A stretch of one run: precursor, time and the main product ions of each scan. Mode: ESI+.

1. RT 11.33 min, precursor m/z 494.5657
moz: [114.1337,153.0541,158.9613,200.9529,216.9185,224.9704,226.9513,228.9520,242.2852,263.1295,271.3211,289.1562,298.9055,353.2083,381.7977,408.7912,411.1122,437.1808,455.3163,492.0882,492.3001,494.5652]
height: [43,45,41,27,41,31,104,28,38,37,27,26,27,25,38,30,38,29,26,29,27,999]

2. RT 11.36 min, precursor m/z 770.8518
moz: [124.9771,151.1061,158.9631,226.9536,227.9544,239.1276,265.9711,294.9386,362.9289,362.9939,422.8789,423.2719,430.9177,430.9962,431.9128,472.8980,498.9019,498.9615,499.9178,575.5187,701.4304,748.8365]
height: [76,98,294,999,133,88,111,222,996,75,72,76,500,101,96,85,136,70,101,77,77,79]

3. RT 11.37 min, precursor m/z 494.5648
moz: [139.0628,151.0400,158.9646,163.9423,216.9224,220.9715,226.9506,242.2803,243.2848,270.3169,289.1743,305.2192,311.1902,357.1293,359.2083,381.2971,382.3012,463.2385,490.2379,492.2625,492.3162,494.5671]
height: [50,39,57,38,79,54,156,38,55,63,51,42,51,36,63,48,35,41,53,41,41,999]

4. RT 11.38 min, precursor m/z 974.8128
moz: [121.0635,158.9645,226.9528,227.9574,294.9426,362.9247,362.9750,363.9539,369.6560,430.9156,431.9276,498.9079,566.8992,570.8970,573.8680,593.0093,634.8687,635.9051,655.8496,702.8589,835.7270,856.8644]
height: [154,222,357,107,190,389,167,109,107,999,214,267,648,130,126,128,398,193,124,133,133,116]

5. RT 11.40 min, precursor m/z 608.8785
moz: [129.9895,135.0012,158.9679,200.9525,201.9556,209.9379,226.9549,243.9546,255.9382,265.9629,268.9608,270.9821,281.0510,281.1678,336.9282,341.8962,404.9293,419.2791,457.2547,542.2979,556.8446,606.3548]
height: [70,112,76,999,83,70,217,91,87,68,66,87,72,72,157,66,67,67,75,96,88,68]

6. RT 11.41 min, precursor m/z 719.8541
moz: [158.9629,200.9490,226.9522,228.9489,229.1025,243.9353,244.9719,294.9358,310.9135,312.0670,336.9318,345.2753,362.9354,365.0426,378.9119,379.9129,430.9091,447.9065,448.9559,608.9058,671.5245,717.5151]
height: [399,176,999,167,156,176,193,251,410,173,248,159,228,156,245,182,165,165,176,208,165,170]

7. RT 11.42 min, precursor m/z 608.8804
moz: [135.0042,158.9646,175.9603,197.9763,200.9513,201.9674,226.9502,227.9508,237.1890,253.1320,265.9581,270.9817,284.2973,294.1767,310.9191,336.9302,383.2386,389.2031,445.7788,488.8452,508.0612,606.3994]
height: [134,188,121,117,999,136,504,90,153,96,169,299,123,98,130,238,88,127,146,178,94,102]

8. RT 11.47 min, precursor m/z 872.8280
moz: [90.9770,154.0580,226.9519,228.9613,265.9621,294.9347,362.9236,363.0723,404.9138,430.9164,431.9290,464.8875,498.9331,515.8937,516.8503,566.8808,598.8712,608.8673,651.8625,740.8495,794.2524,829.9002]
height: [139,153,999,145,131,156,230,165,133,363,153,145,139,148,139,153,165,133,207,145,165,145]

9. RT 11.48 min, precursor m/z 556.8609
moz: [158.9626,159.0480,174.0224,200.9498,209.1229,216.9272,218.9145,226.9516,230.9272,265.9575,277.1713,285.0458,298.9230,303.2361,320.8757,325.1320,333.2055,344.9208,427.3254,497.3030,553.5534,554.3792]
height: [587,182,179,543,186,358,192,999,186,233,152,169,179,223,165,192,175,152,182,236,182,246]

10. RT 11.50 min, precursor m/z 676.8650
moz: [158.9665,200.9521,226.9513,226.9967,242.9339,243.9400,265.9640,336.9280,350.1642,362.9266,380.9247,398.0482,401.9340,404.9145,406.9579,447.9167,472.9005,473.8916,521.8725,541.3134,583.8653,625.8593]
height: [205,240,506,161,161,250,303,999,202,259,174,171,158,382,161,164,572,190,158,158,183,164]

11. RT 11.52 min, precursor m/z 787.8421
moz: [158.9656,174.9550,226.9527,337.9313,362.2207,362.9261,379.9159,430.9154,446.9046,447.9149,488.8795,495.1986,515.8906,524.8092,530.8630,534.8597,537.2834,540.8751,566.9005,650.8538,676.9070,735.8605]
height: [158,137,999,137,169,240,611,383,327,178,143,175,222,158,231,143,149,225,164,158,161,140]

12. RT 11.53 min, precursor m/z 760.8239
moz: [121.0591,135.0022,158.9636,216.9220,218.9231,226.9515,265.9694,295.9482,321.2369,336.9171,352.9006,353.9469,362.9342,363.9272,381.3056,404.9176,417.8965,420.8888,422.8849,455.1101,498.8991,725.4136]
height: [218,210,309,347,181,999,175,172,146,157,149,160,294,195,210,163,151,291,172,175,201,151]

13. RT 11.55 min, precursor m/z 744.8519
moz: [158.9649,183.0656,202.9750,226.9493,228.9518,242.9235,265.9566,301.2081,336.9301,401.9443,404.9107,430.9107,447.9189,469.9220,472.8998,502.8875,540.8903,543.7678,605.9087,608.8809,679.5106,716.8379]
height: [199,242,189,564,186,252,209,229,368,272,999,322,193,329,797,186,216,242,179,302,199,179]

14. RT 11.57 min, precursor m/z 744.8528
moz: [158.9636,176.9408,200.9506,221.1126,226.9548,294.9423,336.9250,362.9201,386.9325,404.9201,422.8894,430.9174,462.3760,469.9214,472.9012,474.9388,540.8945,577.9203,608.8737,619.9017,741.6022,742.5489]
height: [202,173,173,176,225,180,160,163,166,503,170,300,176,343,999,163,699,170,310,163,166,163]

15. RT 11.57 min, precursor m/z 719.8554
moz: [158.9626,174.9477,226.9516,227.9571,228.9553,243.9557,265.9684,276.1350,310.9221,311.9305,336.9576,362.9292,363.9258,378.9220,394.2956,472.9078,584.3635,603.3939,626.3949,648.5813,649.4558,715.8426]
height: [250,145,999,266,163,192,160,210,171,137,158,223,189,329,152,163,163,166,158,174,139,145]

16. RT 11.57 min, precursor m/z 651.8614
moz: [107.9663,138.0596,158.9625,200.9487,205.0788,226.9518,242.9238,243.9401,265.9489,284.2700,295.1499,307.1681,310.9249,336.9252,362.9198,364.9554,381.1331,424.9259,442.8667,488.8972,574.8194,649.5448]
height: [136,207,153,191,158,999,147,521,147,139,177,153,188,237,134,158,183,150,180,147,134,188]

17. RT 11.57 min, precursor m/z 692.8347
moz: [134.9993,141.1635,158.9655,159.9704,164.1379,200.9523,216.9235,218.9222,226.9508,228.9537,252.1320,265.9610,284.9112,289.1664,352.9024,362.9211,366.9061,393.3043,420.8831,515.9048,581.3173,682.7576]
height: [165,165,182,175,199,202,225,261,999,179,182,195,202,175,275,165,195,189,265,179,175,179]

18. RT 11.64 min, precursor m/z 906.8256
moz: [158.9669,177.0590,200.9606,226.9547,227.9587,265.9613,311.9297,362.9283,403.2733,430.9178,431.9189,452.9629,498.9070,499.9064,514.9249,566.8956,605.9251,634.8920,702.8650,703.8927,792.5779,843.8635]
height: [191,85,90,999,92,86,112,437,112,855,94,106,574,115,103,326,86,86,160,99,86,90]

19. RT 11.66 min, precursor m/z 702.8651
moz: [129.9840,158.9659,159.9720,226.9535,227.9565,228.9628,239.9544,251.1653,287.1894,294.9417,295.9477,362.9284,365.6855,382.2878,395.0744,430.9221,437.8512,498.9123,620.4183,635.3738,667.4172,700.4964]
height: [34,222,55,999,99,50,36,36,43,181,58,232,38,50,33,108,38,61,36,42,42,40]

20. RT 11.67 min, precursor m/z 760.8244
moz: [135.0054,151.1339,158.9642,200.9583,216.9264,226.9539,265.9743,285.0787,294.9451,295.9431,336.9398,352.8966,362.9290,380.8999,420.9023,420.9135,421.8980,430.9099,540.9026,566.9016,570.8779,608.8746]
height: [192,205,168,171,476,999,250,198,301,168,339,674,513,178,171,178,185,168,226,171,178,198]

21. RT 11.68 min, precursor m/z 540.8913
moz: [123.0405,135.0030,158.9648,200.9538,202.9602,203.0084,205.0095,226.9545,227.9586,235.1326,265.9645,265.9937,268.9654,270.9765,293.1798,304.9846,336.9280,338.9768,361.2160,363.9369,424.1469,499.3111]
height: [139,247,169,999,84,105,120,289,84,107,215,86,80,95,124,126,86,118,122,86,93,86]

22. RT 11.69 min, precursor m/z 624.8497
moz: [90.9740,142.9558,147.0080,158.9628,196.1150,201.9605,216.9278,218.9229,226.9541,239.9565,256.9608,294.9445,352.9165,353.9266,366.9043,404.9153,434.8787,480.8561,495.8395,556.3104,587.9154,623.2123]
height: [137,137,155,261,145,129,192,356,999,134,129,140,134,129,192,150,195,153,140,145,206,221]

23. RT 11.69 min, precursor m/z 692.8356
moz: [90.9797,158.9673,200.9557,216.9274,226.9517,227.9629,246.9285,294.9381,310.9111,336.9294,337.1362,352.9027,354.8970,367.2475,391.2348,394.8766,421.0947,422.8895,430.9138,495.5870,536.8162,613.5519]
height: [164,110,127,235,999,112,104,144,96,275,146,150,98,158,110,106,110,125,142,114,108,108]

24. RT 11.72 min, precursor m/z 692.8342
moz: [158.9656,183.1441,216.9231,226.9522,243.9550,270.9774,284.9160,294.9402,298.9150,305.1731,335.1210,336.9283,339.1388,352.8909,352.9177,353.0180,353.9048,354.8864,362.9236,430.9093,502.8707,690.2148]
height: [143,149,505,999,143,149,149,162,146,149,149,262,135,192,194,149,146,149,286,146,138,173]

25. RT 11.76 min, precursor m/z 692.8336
moz: [97.0310,135.0013,158.9664,200.9505,216.9227,226.9515,227.9589,264.9334,278.1155,294.9348,320.2014,335.1764,336.9285,354.8909,404.9118,419.0869,429.3176,463.2697,492.8468,517.4597,621.4125,682.7820]
height: [147,173,253,354,214,999,137,134,142,199,137,134,261,261,330,134,152,134,191,201,163,145]

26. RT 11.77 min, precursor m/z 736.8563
moz: [158.9612,191.0240,226.9489,265.9641,294.9530,298.0220,362.9270,363.9264,423.1883,430.9109,437.8844,465.2370,474.2756,474.9346,498.9126,499.8934,502.1787,531.0490,634.8680,635.8694,702.8777,733.6514]
height: [356,186,999,362,164,204,414,152,182,368,158,226,152,186,238,186,152,198,257,170,179,223]

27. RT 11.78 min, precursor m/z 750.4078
moz: [107.9683,140.9556,158.9600,159.9704,200.9523,213.8285,226.9485,313.9510,321.1858,328.8927,393.3398,410.9025,420.8824,441.1555,511.9211,548.1581,598.8756,709.3821,710.3714,711.3751,712.3811,737.5593]
height: [232,185,202,159,162,189,999,172,192,169,199,159,235,199,179,169,215,946,681,589,271,162]

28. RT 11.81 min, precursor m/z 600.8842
moz: [158.9536,189.0803,200.9517,226.9499,253.0952,270.9787,294.9383,328.9448,358.1417,362.9216,363.9235,364.9227,394.8782,395.9150,413.1743,430.9138,462.4502,465.2104,498.8871,540.3548,556.8462,598.8843]
height: [205,149,164,999,161,237,259,193,174,171,168,168,190,171,161,506,152,187,218,228,190,177]

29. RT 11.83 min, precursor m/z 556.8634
moz: [158.9630,174.0045,202.0325,207.1220,216.9229,218.9133,226.9502,228.9536,235.1672,238.9268,284.9078,294.9447,299.9145,310.9395,381.2996,422.2094,444.8362,516.4277,523.5161,553.8369,554.3657,554.8723]
height: [926,130,141,133,203,133,999,133,125,170,115,146,120,125,125,112,115,130,154,156,130,125]

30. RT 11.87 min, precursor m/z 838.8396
moz: [158.9668,173.0786,218.9135,221.1186,226.9516,294.9383,315.1300,362.9269,363.3112,409.2463,430.9133,434.8249,464.9045,498.9016,498.9499,499.8991,500.8953,566.8839,582.9166,603.1743,634.8795,741.0445]
height: [175,104,109,68,745,142,87,960,71,68,999,82,78,224,75,121,70,98,82,72,104,75]

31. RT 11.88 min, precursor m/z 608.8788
moz: [135.0005,158.9651,173.0157,197.9765,200.9527,201.9513,209.0336,226.9526,227.9472,243.9455,267.9619,270.9720,294.9449,305.1382,371.2059,423.1967,446.9009,493.0558,544.5068,572.8460,605.4737,606.4023]
height: [127,484,152,198,999,200,129,383,132,140,114,408,137,122,129,117,117,140,119,134,137,129]

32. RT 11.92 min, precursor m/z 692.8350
moz: [119.0048,135.0018,158.9632,197.9851,200.9526,216.9240,218.9225,226.9518,228.9614,270.9742,284.9169,294.9413,335.9468,336.9327,352.8962,362.9256,378.2368,408.2528,434.8868,498.9067,540.9280,570.8666]
height: [148,165,263,197,148,368,269,999,151,229,261,243,156,295,211,385,171,148,165,159,159,153]

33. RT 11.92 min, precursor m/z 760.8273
moz: [157.0840,158.9678,216.9283,226.9527,271.0561,301.1329,336.9308,348.2592,352.9009,354.8902,362.9256,375.9914,399.2076,404.9073,420.8846,422.2599,422.8869,469.2059,472.8903,498.8978,563.4871,739.2799]
height: [146,144,149,999,180,180,208,144,473,301,411,180,158,242,605,152,160,141,205,152,146,144]

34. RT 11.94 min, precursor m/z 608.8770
moz: [90.9713,134.9961,158.9664,175.9575,197.0815,197.9701,200.9527,201.9548,226.9501,227.9566,265.9566,270.9759,294.9381,310.9347,320.9471,321.1254,336.9317,362.9174,363.0875,465.2308,521.8620,557.8508]
height: [102,75,88,112,112,89,999,100,310,89,142,205,79,81,103,86,145,77,82,98,98,84]

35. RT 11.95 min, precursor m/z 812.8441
moz: [135.1064,150.1263,151.1326,158.9661,165.1467,191.0406,200.1189,200.9516,226.9506,265.9632,336.9263,337.9229,362.9241,406.9547,442.8545,472.9087,474.9523,610.8578,650.8721,770.8538,809.4059,809.6466]
height: [274,999,189,186,99,101,90,270,201,153,309,175,95,101,94,177,99,104,106,88,109,85]

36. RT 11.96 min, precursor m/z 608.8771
moz: [135.0026,200.9528,226.9536,243.9462,265.9632,267.0707,268.9343,270.9734,283.2651,294.9388,335.2183,336.9309,362.9238,404.9199,407.9721,472.9076,498.8943,540.9012,571.8953,582.6971,606.3963,606.8963]
height: [107,331,306,91,238,102,91,113,95,136,97,999,115,240,91,181,95,91,95,91,97,100]

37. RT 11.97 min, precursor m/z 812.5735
moz: [135.1032,150.1278,151.1333,152.1303,158.9619,200.9545,265.9558,266.9731,267.9691,333.9551,336.9261,362.9262,404.9201,472.2292,472.9023,525.1281,540.8942,543.9697,583.9094,597.1887,710.8908,719.8547]
height: [31,999,130,37,32,43,50,37,36,33,109,63,49,32,76,36,38,33,34,36,37,33]

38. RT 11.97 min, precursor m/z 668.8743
moz: [158.9624,200.9526,226.9529,294.9313,309.1395,323.1622,362.9288,388.3639,400.1393,404.9188,430.9169,431.9135,448.9449,463.8507,467.9187,540.8920,566.8909,602.5162,627.8771,634.8997,666.4106,666.4487]
height: [182,172,999,248,121,149,177,159,142,126,432,134,144,192,170,144,170,175,170,142,139,131]

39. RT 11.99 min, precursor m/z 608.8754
moz: [129.9879,132.9917,158.9656,200.9537,201.9584,202.9591,226.9550,265.9644,270.9489,270.9821,271.9818,294.9393,311.9265,336.9324,337.1455,352.9109,368.9027,400.9007,407.1572,439.2410,464.2288,498.9040]
height: [120,101,129,999,239,110,313,200,122,207,106,221,136,230,117,92,92,136,145,97,113,117]

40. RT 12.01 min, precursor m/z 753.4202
moz: [200.9445,216.9195,226.9486,227.9548,266.9542,299.9194,362.9325,463.8975,556.8552,685.4312,686.4329,686.6533,687.4390,688.4346,689.5730,709.3760,710.3787,711.3687,712.3893,713.3570,715.5714,751.4608]
height: [49,55,136,59,48,52,51,48,45,999,298,49,66,84,50,220,256,275,99,76,51,68]

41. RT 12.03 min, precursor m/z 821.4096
moz: [158.0965,158.9646,161.0555,161.1136,226.9477,294.9452,336.9286,362.9256,405.2378,410.8499,411.2291,413.1483,420.8816,447.9038,478.8411,583.8236,598.8354,614.8171,685.4267,686.4273,687.4337,703.1660]
height: [79,228,74,91,239,103,77,83,104,82,104,99,82,93,75,79,87,72,999,356,138,119]

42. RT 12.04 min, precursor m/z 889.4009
moz: [158.9637,225.1354,226.1847,226.2151,226.9505,243.9398,265.9621,294.9383,310.9166,326.9072,348.2329,404.8974,430.8956,533.3713,540.8755,548.9729,615.8637,656.5945,685.4281,686.4437,734.8302,756.5460]
height: [507,158,96,105,999,161,88,110,85,113,106,93,83,86,103,108,91,130,135,86,95,86]

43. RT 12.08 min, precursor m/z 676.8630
moz: [129.9861,158.9679,200.9522,226.9541,231.0594,256.0186,265.9668,270.9811,294.9381,300.9192,336.9301,337.9234,362.9306,388.8620,404.9171,405.4474,430.9390,446.8939,447.9122,509.3770,629.0942,662.4653]
height: [160,350,999,550,171,163,214,294,248,144,582,227,347,144,230,147,142,144,139,160,155,214]

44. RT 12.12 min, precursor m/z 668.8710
moz: [158.9641,200.9500,221.1134,222.1890,226.9525,273.1512,294.9406,311.3024,336.9388,362.9346,392.1226,404.9137,430.9186,431.9150,437.1757,446.8981,462.8700,464.8608,498.9002,537.2373,566.8903,625.8594]
height: [200,145,108,110,999,123,192,123,163,233,120,114,260,133,120,104,114,102,251,125,176,104]

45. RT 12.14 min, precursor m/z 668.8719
moz: [158.9640,216.9191,226.9521,239.9619,254.1433,290.9465,294.9390,331.1531,362.9237,363.9418,394.8810,395.8986,396.9368,414.3032,430.9260,431.9173,447.8994,462.8694,498.9001,499.8857,566.8777,634.9001]
height: [269,145,999,152,190,152,294,228,461,149,149,142,145,164,228,145,225,164,250,174,202,370]

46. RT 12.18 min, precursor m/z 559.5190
moz: [123.0414,135.0012,158.9629,200.9582,202.9207,216.9235,226.9470,227.9481,243.9322,270.2789,276.9381,281.0937,289.1451,326.2334,345.2448,347.2964,352.8969,354.1691,436.8633,485.3378,557.3593,559.5126]
height: [191,185,204,138,172,141,138,163,172,157,182,147,182,147,135,141,163,132,188,172,147,999]

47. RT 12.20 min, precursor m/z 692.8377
moz: [158.9640,200.9491,216.9240,218.9145,225.9675,226.9507,276.9313,294.9322,309.1720,336.9261,348.9892,352.8911,362.9322,422.8711,430.9123,439.2159,472.8918,559.5129,559.9084,608.9377,690.6815,691.1680]
height: [465,264,243,175,202,999,169,175,157,234,193,302,246,172,169,172,148,148,145,151,175,166]

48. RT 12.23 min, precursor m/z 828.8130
moz: [90.9747,200.9493,226.9526,226.9950,265.9626,294.9327,352.8981,362.9330,420.8823,422.8805,430.9149,467.1537,488.8699,490.8755,491.5699,499.8870,516.8705,599.2191,676.8690,678.8914,770.8391,825.0646]
height: [136,172,999,200,136,180,413,144,185,290,406,157,277,159,164,162,144,159,146,139,149,167]

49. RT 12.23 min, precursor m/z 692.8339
moz: [158.9635,216.9226,218.9181,226.9506,227.9603,235.1385,270.9686,287.0034,294.9353,317.2058,336.9315,337.1645,352.9042,354.8996,359.1828,362.9150,363.9319,420.8781,430.9266,434.8857,471.9016,472.9006]
height: [227,507,195,999,247,122,137,157,127,160,125,142,325,222,160,327,125,207,195,127,125,167]

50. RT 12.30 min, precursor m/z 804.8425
moz: [200.9510,226.9526,227.9574,294.9392,331.1574,354.8988,362.9238,363.9350,430.9213,431.9497,433.3712,446.8943,447.9088,462.8832,515.9026,530.8679,566.9028,598.8440,600.8670,634.8642,652.9020,802.6175]
height: [162,999,111,123,106,185,153,136,379,155,102,146,106,132,132,146,125,113,150,171,102,104]

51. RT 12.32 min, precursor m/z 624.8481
moz: [90.9752,158.9667,200.9550,216.9226,226.9524,227.9569,264.1254,265.9723,266.9566,284.9992,294.9433,305.1352,307.0572,336.9254,354.9168,357.1699,362.9308,367.9010,405.9282,423.2301,463.2804,495.4415]
height: [194,297,300,397,999,172,203,197,156,159,190,225,150,165,165,175,203,153,203,200,190,156]

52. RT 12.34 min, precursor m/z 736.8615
moz: [90.9788,205.0845,226.9502,282.9729,362.9200,394.8688,395.8837,404.9215,421.0580,422.8894,430.7424,430.9139,463.0481,464.2180,465.8831,472.8983,488.8576,498.8945,500.9110,566.8841,634.8786,702.8687]
height: [155,173,999,129,345,126,167,160,144,126,139,322,134,126,155,121,136,196,144,252,180,121]

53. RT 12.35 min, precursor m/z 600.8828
moz: [150.0626,158.9608,159.9679,200.9517,226.9513,270.9771,273.8940,329.2501,355.0622,362.9248,367.9269,368.8933,378.9954,394.0467,394.8748,399.0003,430.9186,498.8774,532.3522,566.8952,598.3838,598.9164]
height: [158,228,163,160,999,141,141,166,205,540,141,189,169,138,163,146,152,172,158,152,189,234]

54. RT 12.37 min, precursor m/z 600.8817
moz: [158.9626,216.9346,226.9492,227.9597,263.1234,270.9676,294.9400,326.9249,362.9261,366.9164,367.9349,394.8835,403.9894,430.9099,466.2231,499.9100,561.8583,566.8845,566.9504,572.8416,598.4720,599.3390]
height: [339,136,999,121,97,117,121,99,543,132,106,125,108,596,125,150,108,101,112,110,130,114]

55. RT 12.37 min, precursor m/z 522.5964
moz: [135.0527,145.0203,158.9645,200.9595,208.9474,226.9490,230.9199,253.1350,256.0660,270.3193,279.1663,281.1282,301.1950,320.1490,330.1972,336.9324,430.3630,447.3262,456.2517,497.3431,518.1363,522.5929]
height: [111,107,87,111,109,145,81,80,87,107,107,107,89,107,85,140,93,95,80,97,80,999]

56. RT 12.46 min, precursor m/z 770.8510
moz: [158.9666,174.9654,226.9530,227.9575,228.9547,265.9642,281.1411,292.9111,294.9427,295.9504,362.9316,363.9272,381.0908,429.3317,430.9193,431.9180,476.8936,498.9012,605.1031,634.9013,708.8074,743.1668]
height: [140,47,999,60,48,65,65,46,205,58,772,63,50,53,392,74,55,156,46,50,46,49]

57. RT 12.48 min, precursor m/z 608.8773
moz: [135.0029,147.0028,158.9633,162.9430,200.9543,201.9573,202.9938,226.9508,227.9612,232.8945,242.9288,243.9388,249.1879,263.1284,265.9679,270.9835,291.1586,336.9321,355.0650,372.1754,378.9247,540.2929]
height: [76,78,174,82,999,75,75,401,75,81,85,76,95,90,166,93,95,308,92,87,75,101]

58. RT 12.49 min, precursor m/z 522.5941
moz: [128.1208,158.9672,177.0904,226.9526,230.9366,249.1596,270.3211,304.0844,317.1740,317.9081,319.2153,320.1191,343.2251,352.8222,391.2931,439.2381,477.2441,489.3543,502.4993,519.3953,519.5677,522.5979]
height: [102,112,96,88,98,98,102,92,157,125,96,94,86,100,76,108,100,86,112,84,76,999]

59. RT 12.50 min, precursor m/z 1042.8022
moz: [158.9662,174.9478,226.9520,227.9686,295.9370,310.9153,362.9249,363.9449,430.9113,442.1888,498.9041,566.8876,567.8876,568.9010,634.8691,702.8581,728.8244,770.8525,771.8588,772.8430,802.8004,838.8188]
height: [313,146,720,173,158,170,272,170,999,146,237,577,272,161,633,580,146,343,399,149,149,302]

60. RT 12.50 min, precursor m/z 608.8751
moz: [126.9153,135.0043,139.1445,158.9663,197.9753,200.9524,226.9521,265.9606,266.9627,268.8422,268.9434,268.9650,270.9779,276.9361,311.9300,336.9232,338.9407,362.9306,375.9371,437.2935,564.8481,606.4144]
height: [101,93,85,74,69,999,321,162,93,80,88,119,260,95,90,305,88,87,80,85,71,85]

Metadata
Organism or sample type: Acropora yongei
Instrument: maXis
Preparation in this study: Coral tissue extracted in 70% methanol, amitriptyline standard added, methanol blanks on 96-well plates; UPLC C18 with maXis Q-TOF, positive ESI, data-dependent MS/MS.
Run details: extract: 70% methanol; material: coral tissue extract; method: C18 UPLC, positive ESI, maXis Q-TOF
Dataset: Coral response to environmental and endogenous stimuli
